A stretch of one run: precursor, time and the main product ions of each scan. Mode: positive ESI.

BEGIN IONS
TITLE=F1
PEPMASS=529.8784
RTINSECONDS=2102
513.4023 100
102.1248 99
317.3774 76
439.1565 72
97.0700 62
120.0781 58
306.0660 55
377.2339 55
482.2605 55
111.1172 53
328.1737 53
327.2798 50
473.0952 50
511.3899 50
END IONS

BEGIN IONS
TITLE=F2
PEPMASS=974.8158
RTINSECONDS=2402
430.9124 100
431.9193 20
432.9138 11
702.8538 9
448.9211 4
158.9719 4
566.8876 4
471.9346 4
703.8577 3
840.8269 3
END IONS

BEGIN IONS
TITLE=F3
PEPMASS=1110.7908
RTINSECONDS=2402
430.9116 100
838.8383 50
566.8883 27
702.8578 23
158.9631 13
839.8493 8
974.8119 7
703.8615 5
294.9370 4
431.9125 4
567.8784 4
432.9116 3
840.8393 3
END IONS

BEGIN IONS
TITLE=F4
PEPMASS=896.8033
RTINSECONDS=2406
354.8927 100
430.9132 80
643.3799 21
462.3606 15
762.7568 15
335.1266 13
490.8265 12
355.9809 12
765.8125 12
431.3705 8
764.8838 8
430.5279 7
297.0822 6
451.0069 4
END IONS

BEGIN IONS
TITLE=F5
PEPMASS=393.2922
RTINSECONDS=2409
393.2941 100
281.1763 17
98.0930 9
121.0296 9
109.0893 8
391.2979 8
146.0180 8
91.0510 8
320.3495 8
113.1287 7
379.3170 7
369.0498 7
378.2569 7
391.4222 7
END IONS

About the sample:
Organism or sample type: Bacteria (unidentified marine isolate)
MS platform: micrOTOF-Q II
Insecticidal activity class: C
Extract: ethyl acetate
Material: bacterial culture extract
Method: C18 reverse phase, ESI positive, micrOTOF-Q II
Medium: A1 liquid medium
Study: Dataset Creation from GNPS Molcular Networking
